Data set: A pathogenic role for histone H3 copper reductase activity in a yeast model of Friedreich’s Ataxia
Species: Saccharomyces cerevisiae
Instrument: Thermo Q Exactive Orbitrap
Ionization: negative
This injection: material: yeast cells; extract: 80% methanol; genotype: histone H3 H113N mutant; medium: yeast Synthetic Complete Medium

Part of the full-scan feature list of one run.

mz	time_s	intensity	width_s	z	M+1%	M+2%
706.641	964	5.3e5	19	1	63	-
616.638	964	5.1e5	22	-	-	-
693.621	964	5.1e5	19	-	-	-
790.508	964	4.9e5	22	-	-	-
756.620	964	4.9e5	18	1	45	-
898.599	964	4.8e5	19	-	-	-
663.619	964	4.8e5	19	1	58	-
434.735	964	4.8e5	22	-	-	-
705.643	964	4.5e5	22	-	-	-
794.576	964	4.4e5	15	1	74	-
138.990	964	4.3e5	25	-	-	-
441.738	964	4.2e5	22	-	-	-
617.692	964	4.2e5	19	-	-	-
793.578	964	4.2e5	19	-	-	-
854.507	964	4.0e5	18	-	-	-
479.779	964	3.9e5	25	-	-	-
662.619	964	3.9e5	19	-	-	-
202.901	964	3.8e5	28	-	-	-
196.925	964	3.8e5	28	-	-	-
928.420	964	3.7e5	19	-	-	-
543.685	964	3.6e5	19	-	-	-
800.642	964	3.6e5	25	-	-	-
892.463	964	3.5e5	15	-	-	-
544.684	964	3.5e5	19	-	-	-
603.695	964	3.5e5	19	-	-	-
926.423	964	3.5e5	22	-	-	-
457.733	964	3.3e5	25	-	-	-
825.577	964	3.3e5	15	1	74	-
654.594	964	3.3e5	22	-	-	-
900.598	964	3.3e5	22	-	-	-
503.738	964	3.2e5	25	-	-	-
950.467	964	3.2e5	22	-	-	-
844.554	964	3.2e5	15	1	64	-
488.750	964	3.2e5	19	-	-	-
952.465	964	3.1e5	19	-	-	-
740.640	964	3.1e5	25	-	-	-
302.857	964	3.0e5	28	-	-	-
402.814	964	3.0e5	28	-	-	-
806.598	964	3.0e5	19	1	75	-
495.706	964	2.9e5	19	-	-	-
763.576	964	2.9e5	25	-	-	-
179.929	964	2.8e5	35	-	-	-
755.620	964	2.8e5	19	-	-	-
990.421	964	2.7e5	19	-	-	-
240.863	964	2.5e5	28	-	-	-
936.555	964	2.5e5	22	-	-	-
762.577	964	2.4e5	18	-	-	-
70.744	964	2.3e5	22	-	-	-
843.556	964	2.3e5	22	-	-	-
253.888	964	2.3e5	15	-	-	-
805.601	964	2.3e5	12	-	-	-
382.823	964	2.2e5	28	-	-	-
382.789	964	2.2e5	25	-	-	-
576.187	964	2.0e5	19	-	-	-
502.771	964	2.0e5	22	-	-	-
138.066	964	1.9e5	42	-	-	-
626.165	964	1.8e5	12	-	-	-
95.995	964	1.7e5	31	-	-	-
272.883	964	1.7e5	28	-	-	-
184.908	964	1.7e5	28	-	-	-
114.979	964	1.6e5	35	-	-	-
739.610	964	1.6e5	19	-	-	-
507.212	964	1.6e5	22	-	-	-
381.821	964	1.5e5	18	-	-	-
74.967	967	1.3e6	38	-	-	-
263.872	967	1.2e6	25	-	-	-
182.910	967	1.1e6	31	-	-	-
116.972	967	1.0e6	22	-	-	-
100.963	967	8.7e5	38	-	-	-
455.752	967	8.1e5	19	-	-	-
242.895	967	8.1e5	35	-	-	-
98.947	967	8.0e5	25	-	-	-
320.822	967	7.1e5	25	-	-	-
236.898	967	6.9e5	25	-	-	-
144.953	967	6.3e5	28	-	-	-
160.970	967	6.1e5	38	-	-	-
379.823	967	6.0e5	25	-	-	-
700.685	967	5.4e5	25	-	-	-
159.964	967	5.3e5	25	-	-	-
319.821	967	5.1e5	25	-	-	-
210.881	967	4.9e5	28	-	-	-
160.941	967	4.8e5	31	-	-	-
487.751	967	4.8e5	25	-	-	-
116.993	967	4.7e5	45	-	-	-
362.860	967	4.3e5	28	-	-	-
366.795	967	4.0e5	25	-	-	-
519.733	967	3.9e5	22	-	-	-
282.866	967	3.8e5	25	-	-	-
641.651	967	3.6e5	22	-	-	-
988.422	967	3.2e5	19	-	-	-
236.845	967	3.1e5	28	-	-	-
465.782	967	3.1e5	25	-	-	-
816.551	967	2.9e5	19	-	-	-
938.554	967	2.9e5	16	-	-	-
764.574	967	2.9e5	15	-	-	-
198.980	967	2.8e5	31	-	-	-
520.735	967	2.8e5	28	-	-	-
754.551	967	2.7e5	19	-	-	-
236.812	967	2.6e5	22	-	-	-
154.934	967	2.5e5	31	-	-	-
125.034	967	2.5e5	28	-	-	-
195.941	967	2.5e5	28	-	-	-
336.884	967	2.4e5	28	-	-	-
116.950	967	2.4e5	28	-	-	-
619.690	967	2.3e5	19	-	-	-
123.979	967	2.3e5	35	-	-	-
706.563	967	2.1e5	12	-	-	-
840.596	967	2.0e5	22	-	-	-
198.892	967	2.0e5	31	-	-	-
160.921	967	1.9e5	19	-	-	-
214.936	967	1.8e5	31	-	-	-
216.911	967	1.8e5	19	-	-	-
158.911	967	1.8e5	28	-	-	-
139.993	967	1.7e5	38	-	-	-
547.210	967	1.7e5	19	-	-	-
216.950	967	1.4e5	28	-	-	-
216.881	967	1.3e5	32	-	-	-
474.748	967	1.3e5	25	-	-	-
141.973	971	1.4e6	38	-	-	-
116.925	971	6.9e5	38	-	-	-
116.954	971	6.8e5	25	-	-	-
236.765	971	4.6e5	28	-	-	-
198.895	971	4.5e5	31	-	-	-
198.934	971	4.4e5	32	-	-	-
236.817	971	4.4e5	25	-	-	-
160.894	971	3.6e5	31	-	-	-
155.918	971	3.5e5	28	-	-	-
198.830	971	3.0e5	28	-	-	-
154.936	971	2.7e5	31	-	-	-
154.908	971	2.0e5	35	-	-	-
312.836	971	2.0e5	25	-	-	-
154.863	971	1.9e5	28	-	-	-
190.936	971	1.7e5	28	-	-	-
130.974	971	1.6e5	38	-	-	-
244.910	971	1.3e5	31	-	-	-
116.992	974	6.6e5	35	-	-	-
140.978	974	6.1e5	41	-	-	-
116.924	974	4.8e5	23	-	-	-
161.002	974	3.3e5	31	-	-	-
236.761	974	3.0e5	19	-	-	-
156.919	974	2.6e5	35	-	-	-
154.043	974	2.1e5	26	-	-	-
154.966	974	1.7e5	32	-	-	-
301.863	974	1.7e5	28	-	-	-
272.838	974	1.5e5	20	-	-	-
116.973	977	9.4e5	32	-	-	-
236.825	977	3.6e5	32	-	-	-
198.876	977	2.6e5	26	-	-	-
147.067	977	1.9e5	117	-	-	-
95.981	977	9.8e4	13	-	-	-
160.928	980	2.9e5	26	-	-	-
116.941	980	2.0e5	45	-	-	-
113.023	980	1.6e5	414	-	-	-
117.035	980	1.0e5	414	-	-	-
160.972	984	1.9e5	17	-	-	-
72.976	984	1.0e5	10	-	-	-
110.071	984	1.0e5	113	-	-	-
232.905	987	1.0e5	13	-	-	-
266.011	987	9.0e4	89	-	-	-
172.916	987	8.6e4	133	-	-	-
125.023	990	1.1e5	411	-	-	-
156.939	990	9.6e4	106	-	-	-
194.949	990	5.8e4	23	-	-	-
222.020	990	3.9e4	96	-	-	-
135.065	990	3.6e4	433	-	-	-
249.055	994	1.1e5	242	-	-	-
108.044	994	6.4e4	407	-	-	-
182.955	994	4.5e4	17	-	-	-
128.018	997	3.8e4	17	-	-	-
281.108	1001	1.7e5	72	1	15	-
307.080	1001	5.5e4	310	-	-	-
91.029	1001	3.2e4	28	-	-	-
416.764	1001	2.4e4	28	-	-	-
558.713	1004	3.0e4	17	-	-	-
116.039	1004	2.7e4	394	-	-	-
372.794	1004	2.5e4	28	-	-	-
158.021	1004	2.5e4	326	-	-	-
620.712	1004	2.4e4	17	-	-	-
580.693	1004	1.9e4	21	-	-	-
460.754	1004	1.8e4	17	-	-	-
341.820	1004	1.7e4	24	-	-	-
161.944	1004	1.7e4	24	-	-	-
94.992	1007	2.8e5	31	-	-	-
480.738	1007	3.5e4	34	-	-	-
155.065	1007	3.2e4	90	-	-	-
128.029	1007	2.9e4	28	-	-	-
382.844	1007	2.1e4	38	-	-	-
245.054	1011	3.0e4	42	-	-	-
381.988	1011	2.1e4	59	-	-	-
71.013	1014	1.4e5	433	-	-	-
376.800	1014	2.2e4	48	-	-	-
144.974	1018	1.1e5	216	-	-	-
182.955	1018	4.0e4	143	-	-	-
398.792	1018	3.8e4	41	-	-	-
254.863	1018	3.6e4	79	-	-	-
294.851	1018	3.4e4	55	-	-	-
442.783	1018	2.0e4	35	-	-	-
342.825	1021	7.4e4	55	-	-	-
278.878	1021	3.6e4	79	-	-	-
120.011	1021	3.1e4	113	-	-	-
464.763	1021	2.2e4	38	-	-	-
101.034	1021	1.7e4	31	-	-	-
312.830	1021	1.7e4	49	-	-	-
173.104	1025	1.8e5	140	1	7	-
256.864	1025	4.3e4	69	-	-	-
298.877	1025	2.7e4	76	-	-	-
360.824	1025	2.4e4	59	-	-	-
404.826	1025	2.2e4	45	-	-	-
262.878	1025	1.6e4	59	-	-	-
260.880	1028	1.1e5	73	-	-	-
256.896	1028	2.1e4	59	-	-	-
382.818	1028	1.9e4	56	-	-	-
304.869	1031	3.9e4	73	-	-	-
128.029	1031	3.6e4	130	-	-	-
269.880	1031	2.0e4	76	-	-	-
221.906	1031	1.9e4	73	-	-	-
103.998	1035	3.3e4	294	-	-	-
78.958	1039	3.1e4	368	-	-	-
183.031	1039	2.2e4	48	-	-	-
156.907	1042	4.1e4	35	-	-	-
326.851	1042	3.3e4	79	-	-	-
210.926	1045	3.5e4	186	-	-	-
222.911	1045	2.2e4	103	-	-	-
366.014	1045	2.0e4	113	-	-	-
344.850	1045	1.7e4	96	-	-	-
216.931	1049	3.5e4	153	-	-	-
174.917	1049	3.4e4	163	-	-	-
187.934	1049	2.5e4	123	-	-	-
287.993	1049	1.7e4	156	-	-	-
91.048	1052	2.1e4	384	-	-	-
158.027	1052	1.7e4	368	-	-	-
192.915	1052	1.6e4	162	-	-	-
94.992	1056	3.9e5	48	-	-	-
204.913	1056	1.6e5	143	-	-	-
306.003	1056	1.8e4	162	-	-	-
128.019	1059	3.6e4	24	-	-	-
182.997	1059	1.8e4	21	-	-	-
91.029	1063	2.9e4	31	-	-	-
240.890	1063	2.6e4	126	-	-	-
181.916	1063	2.0e4	147	-	-	-
244.906	1066	5.0e4	162	-	-	-
128.049	1066	4.5e4	69	-	-	-
282.903	1066	1.8e4	165	-	-	-
129.031	1066	1.7e4	264	-	-	-
308.072	1070	2.2e4	310	-	-	-
91.049	1070	1.7e4	38	-	-	-
205.932	1073	2.0e4	149	-	-	-
238.889	1077	3.6e4	172	-	-	-
182.938	1077	3.6e4	41	-	-	-
94.992	1080	4.3e5	24	-	-	-
128.018	1080	4.5e4	34	-	-	-
128.015	1080	1.9e4	45	-	-	-
250.919	1080	1.8e4	165	-	-	-
270.893	1083	2.6e4	172	-	-	-
127.995	1087	2.6e4	27	-	-	-
116.927	1100	1.4e6	44	-	-	-
115.002	1100	7.4e4	348	-	-	-
237.871	1104	2.4e4	276	-	-	-
182.899	1104	2.0e4	20	-	-	-
143.915	1104	1.8e4	210	-	-	-
114.933	1110	6.8e4	247	-	-	-
128.020	1110	3.3e4	10	-	-	-
182.939	1110	2.8e4	17	-	-	-
116.927	1114	1.6e6	43	-	-	-
194.905	1114	5.3e5	176	-	-	-
192.911	1114	2.8e4	156	-	-	-
196.903	1114	2.1e4	170	-	-	-
238.870	1117	2.5e4	324	-	-	-
94.992	1120	5.0e5	50	-	-	-
328.058	1120	4.7e4	323	-	-	-
128.018	1120	4.5e4	47	-	-	-
234.872	1120	2.0e4	321	-	-	-
117.928	1124	1.6e5	254	1	7	-
195.905	1124	8.6e4	179	-	-	-
118.926	1124	4.1e4	260	-	-	-
240.870	1124	3.6e4	314	-	-	-
91.049	1124	1.7e4	37	-	-	-
162.892	1131	1.7e4	87	-	-	-
182.938	1134	3.8e4	69	-	-	-
128.030	1134	2.9e4	37	-	-	-
128.030	1147	3.3e4	240	-	-	-
136.961	1147	2.3e4	333	-	-	-
94.992	1150	5.1e5	20	-	-	-
224.915	1150	1.7e4	283	-	-	-
118.008	1154	1.8e4	365	-	-	-
128.017	1157	4.6e4	17	-	-	-
116.927	1160	1.5e6	128	-	-	-
128.050	1160	4.7e4	70	-	-	-
182.997	1167	1.8e4	23	-	-	-
128.021	1167	1.7e4	36	-	-	-
94.992	1170	5.2e5	20	-	-	-
136.050	1170	6.6e4	63	-	-	-
128.073	1170	2.9e4	188	-	-	-
128.019	1174	4.6e4	46	-	-	-
182.899	1174	2.9e4	66	-	-	-
158.943	1177	2.4e4	332	-	-	-
182.955	1190	3.7e4	151	-	-	-
178.975	1190	2.5e4	306	-	-	-
118.950	1193	2.7e4	342	-	-	-
91.029	1197	3.4e4	111	-	-	-
183.030	1197	3.0e4	66	-	-	-
94.992	1210	5.5e5	81	-	-	-
128.017	1210	3.6e4	52	-	-	-
200.957	1242	3.9e4	302	-	-	-
234.944	1242	1.9e4	282	-	-	-
292.916	1242	1.7e4	212	-	-	-
128.050	1249	4.9e4	107	-	-	-
91.049	1252	1.8e4	114	-	-	-
91.029	1255	3.6e4	52	-	-	-
156.948	1261	2.2e4	296	-	-	-
99.970	1265	2.7e4	374	-	-	-
182.997	1265	1.8e4	182	-	-	-
134.984	1268	6.2e4	292	-	-	-
94.992	1271	5.7e5	78	-	-	-
176.941	1271	2.8e4	292	-	-	-
165.942	1271	2.0e4	312	-	-	-
120.971	1274	1.4e5	375	-	-	-
83.993	1274	3.3e4	378	-	-	-
182.956	1274	3.2e4	59	-	-	-
158.060	1278	2.5e4	381	-	-	-
194.952	1294	7.9e4	281	-	-	-
129.030	1300	1.7e4	81	-	-	-
168.960	1304	4.3e4	241	-	-	-
288.070	1304	3.1e4	261	-	-	-
176.935	1304	1.8e4	319	-	-	-
254.919	1307	6.5e4	294	-	-	-
250.948	1313	1.6e5	294	-	-	-
128.029	1313	3.7e4	113	-	-	-
154.971	1313	3.7e4	231	-	-	-
129.066	1313	1.7e4	414	-	-	-
99.988	1317	2.0e4	368	-	-	-
90.970	1320	2.0e5	357	-	-	-
136.050	1320	7.7e4	127	-	-	-
127.996	1320	4.6e4	62	-	-	-
182.897	1320	3.6e4	117	-	-	-
294.912	1320	2.1e4	254	-	-	-
154.959	1330	4.8e4	282	-	-	-
212.950	1330	2.8e4	211	-	-	-
251.947	1330	1.9e4	257	-	-	-
152.983	1333	4.4e4	214	-	-	-
192.975	1333	2.3e4	215	-	-	-
136.948	1336	3.0e4	295	-	-	-
232.949	1336	1.8e4	198	-	-	-
172.969	1339	2.0e5	301	-	-	-
134.960	1346	5.0e4	336	-	-	-
252.943	1346	2.0e4	251	-	-	-
138.982	1346	1.6e4	347	-	-	-
128.050	1349	6.5e4	116	-	-	-
243.980	1349	2.9e4	244	-	-	-
101.034	1349	2.7e4	370	-	-	-
161.983	1349	2.2e4	255	-	-	-
152.926	1352	1.9e4	295	-	-	-
114.950	1359	4.9e4	278	-	-	-
91.029	1359	4.6e4	16	-	-	-
157.961	1359	1.6e4	152	-	-	-
146.100	1362	7.1e4	427	-	-	-
148.961	1362	5.4e4	191	-	-	-
132.983	1362	4.8e4	185	-	-	-
104.999	1362	2.4e4	423	-	-	-
156.942	1365	1.2e5	274	-	-	-
140.964	1365	1.1e5	251	-	-	-
74.993	1365	9.6e4	315	-	-	-
268.071	1365	8.3e4	191	-	-	-
158.975	1365	3.3e4	265	-	-	-
172.976	1365	3.0e4	178	-	-	-
189.958	1365	2.5e4	278	-	-	-
188.954	1365	2.5e4	188	-	-	-
280.906	1365	2.0e4	136	-	-	-
266.038	1365	1.7e4	16	-	-	-
109.040	1368	1.8e5	152	-	-	-
83.024	1368	1.4e5	61	-	-	-
136.050	1368	1.3e5	58	-	-	-
122.035	1368	9.3e4	32	-	-	-
148.051	1368	7.7e4	64	-	-	-
134.035	1368	7.7e4	68	-	-	-
180.957	1368	7.4e4	244	-	-	-
107.024	1368	5.6e4	107	-	-	-
222.915	1368	5.4e4	241	-	-	-
166.061	1368	5.3e4	152	-	-	-
110.035	1368	4.6e4	165	-	-	-
108.019	1368	4.6e4	29	-	-	-
152.045	1368	4.1e4	90	-	-	-
140.045	1368	3.9e4	74	-	-	-
246.930	1368	3.6e4	29	-	-	-
138.030	1368	3.5e4	116	-	-	-
164.046	1368	3.4e4	110	-	-	-
150.030	1368	2.6e4	29	-	-	-
119.024	1368	2.6e4	35	-	-	-
290.017	1368	2.6e4	71	-	-	-
141.029	1368	2.6e4	158	-	-	-
189.077	1368	2.5e4	35	-	-	-
126.030	1368	2.2e4	178	-	-	-
178.061	1368	2.2e4	77	-	-	-
135.055	1368	2.2e4	643	-	-	-
305.994	1368	2.1e4	133	-	-	-
284.049	1368	2.1e4	162	-	-	-
191.056	1368	1.9e4	16	-	-	-
72.992	1368	1.8e4	393	-	-	-
243.062	1368	1.8e4	243	-	-	-
146.035	1368	1.7e4	51	-	-	-
